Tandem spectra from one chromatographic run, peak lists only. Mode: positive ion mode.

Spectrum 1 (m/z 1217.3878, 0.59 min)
MZ|Int.
325.110|11.6
343.122|7.8
362.097|100.0
363.093|9.7
365.103|12.8
533.155|82.0
533.657|47.6
534.157|16.2
534.661|6.2
704.214|8.4

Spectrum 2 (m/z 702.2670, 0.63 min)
MZ|Int.
145.049|11.2
163.060|33.3
263.059|4.6
272.065|7.9
281.070|10.6
325.114|9.6
353.091|18.0
362.097|100.0
363.100|5.7
365.105|12.7

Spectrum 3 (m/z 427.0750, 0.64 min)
MZ|Int.
170.995|22.5
177.006|14.7
195.019|9.9
201.009|15.2
237.031|19.7
255.039|10.2
261.027|87.5
279.039|100.0
280.043|26.9
321.049|16.6

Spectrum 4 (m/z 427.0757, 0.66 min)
MZ|Int.
158.996|9.8
189.006|9.5
191.039|18.4
201.007|19.3
203.025|12.7
213.006|13.0
237.026|12.3
261.027|47.9
279.040|100.0
280.042|20.0

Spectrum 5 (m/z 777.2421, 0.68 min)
MZ|Int.
277.000|24.0
321.054|10.5
337.024|9.9
353.092|10.1
362.095|88.9
397.044|22.1
433.022|44.4
435.020|18.6
435.126|100.0
436.126|10.1

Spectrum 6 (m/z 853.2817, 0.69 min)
MZ|Int.
204.089|6.1
365.105|19.9
366.111|3.6
366.138|4.0
426.119|3.6
435.126|6.1
508.149|5.2
511.163|100.0
512.168|17.0
513.164|3.0

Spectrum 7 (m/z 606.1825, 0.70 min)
MZ|Int.
191.038|21.4
261.026|12.2
263.062|21.2
264.068|29.2
272.065|40.4
321.049|19.8
353.088|39.9
362.097|100.0
364.096|18.3
435.130|33.3

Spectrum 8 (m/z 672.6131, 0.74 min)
MZ|Int.
191.040|32.0
272.069|15.8
281.066|13.2
282.075|10.4
321.051|11.9
353.093|21.1
354.084|7.1
362.095|100.0
363.094|9.5
622.034|12.0

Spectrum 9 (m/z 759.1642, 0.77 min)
MZ|Int.
279.038|58.4
321.049|68.2
417.049|18.8
419.051|23.2
435.056|35.6
437.060|26.7
483.099|100.0
484.107|33.9
603.142|42.4
604.142|20.8

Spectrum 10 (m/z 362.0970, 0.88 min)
MZ|Int.
85.031|24.7
98.977|26.0
161.030|28.5
182.035|48.0
191.039|59.9
200.043|26.0
203.051|28.6
261.033|26.5
279.041|100.0
305.084|37.4

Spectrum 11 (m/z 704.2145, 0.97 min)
MZ|Int.
145.050|3.1
163.061|5.8
281.070|2.8
353.098|1.6
362.096|10.6
365.104|100.0
366.109|11.0
419.018|1.5
602.027|2.9
644.008|4.4

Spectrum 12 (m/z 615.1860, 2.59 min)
MZ|Int.
146.070|2.1
301.075|22.4
302.078|4.4
337.105|100.0
338.107|22.6
341.241|2.3
371.069|3.5
403.073|2.2
494.844|2.3
545.733|2.1

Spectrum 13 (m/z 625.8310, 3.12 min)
MZ|Int.
393.976|4.7
477.986|5.3
478.991|4.9
540.007|11.7
541.011|10.6
558.011|4.1
559.018|5.2
622.029|28.5
623.031|100.0
624.034|24.6

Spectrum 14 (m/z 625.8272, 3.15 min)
MZ|Int.
413.976|4.1
476.992|3.6
477.996|3.5
478.987|3.5
540.009|5.7
541.016|10.6
559.008|5.7
622.029|24.6
623.033|100.0
624.036|24.2

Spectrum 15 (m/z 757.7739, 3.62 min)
MZ|Int.
159.110|25.6
198.124|27.4
226.118|58.7
226.158|21.4
354.175|46.0
383.208|19.4
606.836|21.2
614.366|19.8
660.347|100.0
736.434|19.0

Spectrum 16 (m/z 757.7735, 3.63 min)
MZ|Int.
159.113|31.2
226.119|75.0
226.152|22.4
354.175|47.9
383.208|24.1
400.231|20.6
606.334|61.4
606.824|23.6
660.342|100.0
661.346|46.0

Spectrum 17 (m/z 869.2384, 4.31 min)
MZ|Int.
169.133|39.0
199.180|72.2
205.116|51.0
211.142|30.0
227.176|100.0
252.108|40.5
280.165|62.8
448.228|36.5
729.403|30.8
862.477|37.9

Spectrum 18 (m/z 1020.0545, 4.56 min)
MZ|Int.
143.117|33.8
169.133|67.7
171.113|30.9
197.126|40.0
325.187|100.0
396.224|64.5
509.311|38.3
572.330|28.0
977.273|27.9
977.520|36.0

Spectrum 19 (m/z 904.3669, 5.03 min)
MZ|Int.
110.072|27.1
115.089|24.7
183.148|29.7
198.123|39.8
211.141|38.1
226.120|100.0
323.171|22.4
453.243|27.2
507.223|28.7
511.283|31.3

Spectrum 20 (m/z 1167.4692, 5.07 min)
MZ|Int.
183.148|45.8
211.143|37.5
226.119|100.0
323.172|27.1
339.204|23.8
345.178|31.2
436.258|46.5
511.284|23.0
598.301|26.5
1059.619|24.2

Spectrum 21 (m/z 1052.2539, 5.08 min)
MZ|Int.
101.073|14.8
183.150|42.2
198.121|20.0
211.145|25.3
226.119|100.0
268.167|16.3
323.171|33.4
436.251|24.4
453.252|13.6
598.307|14.7

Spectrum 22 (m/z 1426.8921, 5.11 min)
MZ|Int.
183.149|23.3
211.146|28.6
226.118|100.0
327.165|24.9
436.254|46.6
437.260|23.1
511.295|25.7
598.297|20.3
624.368|34.2
1059.614|21.8

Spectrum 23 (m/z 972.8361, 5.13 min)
MZ|Int.
110.071|23.1
155.117|34.4
183.150|43.8
197.128|22.1
203.120|21.0
211.144|49.1
226.118|100.0
268.127|26.3
323.174|22.7
598.307|24.3

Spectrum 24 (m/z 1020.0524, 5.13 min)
MZ|Int.
183.150|40.7
198.124|36.9
211.144|21.7
226.119|100.0
268.127|22.9
323.171|22.4
354.174|22.1
355.178|19.2
381.211|26.0
624.365|28.8

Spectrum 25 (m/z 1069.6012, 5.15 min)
MZ|Int.
110.073|22.6
183.149|46.9
211.146|41.2
226.118|100.0
226.154|19.7
227.121|19.0
323.174|44.1
354.177|28.0
436.253|26.0
598.299|25.1

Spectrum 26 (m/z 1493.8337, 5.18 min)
MZ|Int.
211.143|32.1
226.118|100.0
268.129|43.8
286.139|65.9
371.224|35.5
381.213|48.4
399.223|57.3
436.257|63.4
437.260|32.8
624.369|32.1

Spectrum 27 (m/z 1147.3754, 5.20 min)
MZ|Int.
183.150|27.3
203.120|30.8
211.144|28.4
226.118|100.0
231.113|19.0
323.170|23.2
354.175|21.2
436.254|26.1
511.285|20.2
624.370|17.9

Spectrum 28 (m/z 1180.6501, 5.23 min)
MZ|Int.
183.149|33.8
211.143|73.1
226.119|100.0
268.131|33.0
286.135|36.8
360.191|51.2
367.235|34.2
371.225|35.9
381.215|41.4
399.226|44.5

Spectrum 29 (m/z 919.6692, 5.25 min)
MZ|Int.
183.149|58.5
211.143|76.2
226.118|100.0
233.127|29.3
268.127|47.4
286.140|50.1
323.172|35.6
354.176|53.7
624.368|28.3
697.367|26.7

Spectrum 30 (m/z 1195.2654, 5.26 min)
MZ|Int.
183.148|39.0
211.143|45.8
226.118|100.0
268.128|57.1
286.142|49.6
323.168|37.6
381.214|52.1
399.225|34.1
436.255|46.5
624.372|31.7

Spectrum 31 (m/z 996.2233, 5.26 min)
MZ|Int.
183.149|48.7
211.144|44.6
226.118|100.0
286.139|35.0
323.172|32.3
354.177|37.3
381.213|31.7
436.253|28.8
511.286|27.5
624.367|35.7

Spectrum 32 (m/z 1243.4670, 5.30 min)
MZ|Int.
169.096|24.1
211.144|37.4
226.117|100.0
268.166|23.4
323.167|31.5
367.233|25.1
410.237|22.8
436.250|42.1
473.240|24.8
624.370|34.7

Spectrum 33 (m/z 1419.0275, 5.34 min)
MZ|Int.
323.174|14.7
327.162|12.3
399.230|12.4
415.233|33.4
416.233|14.0
440.248|15.4
624.368|15.0
737.398|100.0
738.405|47.4
739.411|20.3

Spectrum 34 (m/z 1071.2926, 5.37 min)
MZ|Int.
169.135|30.5
183.149|39.8
198.122|36.3
211.143|26.9
226.117|100.0
226.153|27.9
268.164|21.9
323.177|20.2
453.246|24.2
624.384|23.7

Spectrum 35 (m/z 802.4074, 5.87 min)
MZ|Int.
161.141|9.6
188.090|7.0
220.037|40.3
337.273|100.0
338.277|32.2
368.153|6.1
430.109|7.2
460.527|5.8
556.306|6.7
622.014|7.9

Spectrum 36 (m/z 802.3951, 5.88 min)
MZ|Int.
220.035|31.5
250.047|6.0
268.057|5.2
337.273|100.0
338.278|23.3
339.277|6.8
375.089|4.9
442.357|5.1
556.303|6.3
798.702|4.8

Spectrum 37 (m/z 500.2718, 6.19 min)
MZ|Int.
105.068|8.7
120.968|26.1
164.007|22.2
198.044|6.7
337.271|100.0
338.276|13.4
376.086|7.6
457.231|52.0
458.231|10.5
473.188|8.5

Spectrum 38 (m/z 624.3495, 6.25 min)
MZ|Int.
393.970|3.1
413.977|1.8
415.969|1.9
455.986|3.2
475.991|4.4
477.987|4.6
540.006|14.4
541.010|2.9
558.017|4.2
622.028|100.0

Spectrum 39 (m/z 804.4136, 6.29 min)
MZ|Int.
152.070|13.8
184.070|11.0
220.034|21.8
339.287|100.0
340.292|30.7
350.145|9.9
540.306|11.6
558.321|56.0
559.312|17.9
588.333|22.1

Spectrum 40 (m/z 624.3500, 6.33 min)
MZ|Int.
331.954|3.1
393.971|2.3
413.978|3.0
415.972|2.9
455.987|3.2
475.995|3.8
477.990|5.3
540.006|14.7
558.015|3.8
622.028|100.0

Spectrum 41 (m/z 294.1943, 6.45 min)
MZ|Int.
93.071|8.9
137.098|10.2
149.010|20.1
167.022|44.0
223.049|15.4
239.132|11.0
240.135|8.9
260.150|8.1
275.153|100.0
276.153|9.6

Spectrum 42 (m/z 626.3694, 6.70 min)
MZ|Int.
234.050|5.0
331.951|5.4
339.293|17.0
393.973|4.9
478.999|7.7
541.007|16.5
559.023|5.4
622.027|10.5
623.035|100.0
624.033|32.8

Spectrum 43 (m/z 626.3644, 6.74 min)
MZ|Int.
154.089|5.4
234.055|6.2
339.290|8.0
394.974|4.3
478.997|4.5
541.016|13.5
542.010|8.1
622.026|6.1
623.032|100.0
624.039|31.6

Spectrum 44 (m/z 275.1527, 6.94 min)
MZ|Int.
165.010|2.5
188.995|2.4
189.076|2.2
191.134|2.1
193.075|2.7
239.132|27.2
240.098|3.6
257.141|24.5
258.148|8.7
275.152|100.0

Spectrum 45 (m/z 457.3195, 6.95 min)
MZ|Int.
223.154|2.0
239.131|16.0
240.132|2.4
257.143|22.7
275.152|100.0
276.157|12.6
277.186|7.3
293.163|48.3
294.167|6.2
311.174|5.9

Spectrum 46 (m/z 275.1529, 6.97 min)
MZ|Int.
145.024|3.3
149.019|3.0
165.038|5.1
179.068|3.2
219.089|3.1
239.130|35.3
240.133|12.2
257.140|37.3
258.143|5.4
275.152|100.0

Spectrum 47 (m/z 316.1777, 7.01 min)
MZ|Int.
119.084|7.2
126.986|8.2
148.961|7.4
149.060|20.3
231.097|7.9
239.132|17.5
240.135|8.0
257.143|14.4
275.154|100.0
293.165|42.4

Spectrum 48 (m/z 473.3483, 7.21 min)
MZ|Int.
112.029|30.8
131.002|28.6
167.023|30.5
217.128|59.7
223.051|82.4
303.185|100.0
321.192|34.4
322.227|33.1
359.210|42.7
377.220|35.4

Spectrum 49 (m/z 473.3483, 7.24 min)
MZ|Int.
149.013|40.0
167.025|44.8
217.129|37.7
223.048|52.4
267.164|32.4
285.243|34.4
303.186|100.0
322.224|52.2
359.210|43.2
377.224|52.0

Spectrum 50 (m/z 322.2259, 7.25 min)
MZ|Int.
103.029|10.4
112.027|15.4
131.002|28.5
149.013|42.2
167.022|18.2
267.162|20.7
285.174|28.7
301.167|13.8
303.184|100.0
304.191|28.7

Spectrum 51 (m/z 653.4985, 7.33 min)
MZ|Int.
194.113|8.3
230.127|5.6
311.187|5.5
319.193|5.7
325.238|100.0
326.237|18.3
337.101|13.5
351.248|71.1
352.253|16.9
622.021|6.9

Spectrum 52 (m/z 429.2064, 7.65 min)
MZ|Int.
167.022|4.3
203.055|5.9
242.135|4.4
319.195|29.3
320.197|8.1
321.212|5.1
337.205|100.0
338.207|15.5
355.215|26.6
356.220|7.6

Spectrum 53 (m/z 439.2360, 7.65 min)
MZ|Int.
149.018|6.9
186.950|6.1
227.099|5.9
295.262|6.0
319.193|37.4
320.201|6.8
337.207|100.0
338.214|11.6
340.332|5.7
355.212|27.6

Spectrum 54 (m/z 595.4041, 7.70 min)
MZ|Int.
184.068|2.5
301.199|2.0
317.179|58.9
318.181|13.0
319.184|4.0
335.189|100.0
336.195|20.3
337.195|4.0
353.204|2.5
358.212|2.0

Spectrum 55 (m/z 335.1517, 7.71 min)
MZ|Int.
131.000|23.1
167.002|18.0
171.001|18.2
174.990|27.7
176.985|29.6
185.009|17.6
189.017|24.4
215.024|24.8
317.178|100.0
318.180|36.3

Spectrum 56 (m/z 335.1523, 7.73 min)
MZ|Int.
129.996|10.6
140.985|27.3
153.995|10.8
157.011|11.1
158.994|16.1
170.994|22.8
185.014|12.6
189.008|10.6
317.181|100.0
318.181|23.5

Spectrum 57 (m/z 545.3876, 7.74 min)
MZ|Int.
215.019|1.8
301.208|1.8
317.179|54.4
318.181|12.6
335.189|100.0
336.189|14.5
337.203|4.1
353.199|3.5
407.278|1.7
420.782|1.8

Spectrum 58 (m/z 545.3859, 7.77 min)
MZ|Int.
134.995|4.2
207.057|3.8
227.025|3.9
249.015|4.4
317.178|76.8
318.183|17.3
335.192|100.0
336.191|15.8
337.231|6.5
354.197|4.5

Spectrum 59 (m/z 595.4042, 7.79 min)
MZ|Int.
301.199|5.5
317.178|100.0
318.182|17.8
318.306|8.3
319.178|5.1
335.191|81.1
336.192|20.8
337.176|7.0
352.018|5.8
353.194|9.4

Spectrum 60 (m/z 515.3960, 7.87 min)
MZ|Int.
112.029|55.5
167.023|29.5
223.050|100.0
231.144|48.2
232.144|16.9
313.206|20.1
331.217|66.2
350.259|30.7
350.756|15.9
387.240|33.8

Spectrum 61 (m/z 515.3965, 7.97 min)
MZ|Int.
131.000|23.7
149.011|33.7
223.050|70.2
231.143|50.3
313.206|35.2
331.214|100.0
350.256|92.6
350.757|28.9
387.245|42.8
405.253|37.0

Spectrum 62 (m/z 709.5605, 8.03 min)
MZ|Int.
105.120|1.8
184.075|15.7
185.076|2.7
353.267|100.0
354.268|17.4
363.271|1.8
363.768|2.6
379.282|72.8
380.284|14.7
475.216|1.5

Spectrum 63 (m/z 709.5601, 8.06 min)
MZ|Int.
184.073|14.9
185.072|3.1
188.946|4.8
337.167|2.8
337.204|3.5
353.267|100.0
354.270|20.7
355.272|4.6
379.283|92.6
380.285|14.1

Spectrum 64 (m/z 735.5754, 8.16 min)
MZ|Int.
86.099|1.3
140.068|1.2
184.074|43.8
185.078|3.7
186.075|1.8
377.155|1.8
379.282|100.0
380.286|26.3
381.291|3.0
732.562|1.1

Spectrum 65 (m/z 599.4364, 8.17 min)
MZ|Int.
159.090|1.7
319.196|29.6
319.379|2.0
320.197|1.8
321.226|3.0
337.205|100.0
338.206|18.3
339.213|3.3
355.215|16.7
356.225|3.3

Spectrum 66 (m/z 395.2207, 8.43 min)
MZ|Int.
116.986|47.1
148.961|32.6
158.994|25.0
170.994|32.2
173.011|28.8
174.990|100.0
177.007|33.8
187.023|19.5
189.006|90.3
199.024|19.7

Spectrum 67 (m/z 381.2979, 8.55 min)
MZ|Int.
131.001|28.2
167.038|25.8
170.996|58.8
174.991|62.0
185.011|74.9
187.008|24.4
189.006|100.0
191.002|35.9
199.026|38.8
203.021|45.3

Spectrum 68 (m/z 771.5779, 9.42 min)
MZ|Int.
135.115|6.0
184.074|100.0
341.305|5.6
363.286|5.2
627.544|8.3
628.546|7.1
629.552|74.3
630.552|21.2
631.561|20.9
768.529|4.9

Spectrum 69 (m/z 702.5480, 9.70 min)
MZ|Int.
184.075|59.5
266.284|12.9
279.269|13.2
313.274|18.3
337.275|29.4
338.279|21.4
339.289|100.0
340.291|15.7
355.075|13.1
364.261|25.7

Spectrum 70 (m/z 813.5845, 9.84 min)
MZ|Int.
115.077|17.2
117.089|15.6
184.073|100.0
185.083|11.5
233.179|11.9
390.259|12.3
426.307|10.1
447.292|13.2
563.380|23.9
679.461|13.3

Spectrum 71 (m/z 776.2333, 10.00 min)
MZ|Int.
223.062|36.4
281.055|15.5
285.009|27.0
299.064|58.0
355.070|100.0
356.070|34.6
357.071|16.3
359.028|39.4
371.104|20.6
429.090|15.4

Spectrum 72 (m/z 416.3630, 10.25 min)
MZ|Int.
123.083|3.9
135.080|6.0
150.068|31.8
151.076|100.0
152.083|15.1
164.081|4.3
177.089|20.5
191.106|24.6
205.121|3.7
416.362|29.8

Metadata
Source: Homo sapiens
Mass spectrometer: maXis
This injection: extract: methanol-water (4:1); clinical group: healthy; method: positive ESI, C18 RP-UPLC, maXis Impact, 5 uL injection; material: breast milk
Tags: breast milk, GNPS, SEED CMI
Accession: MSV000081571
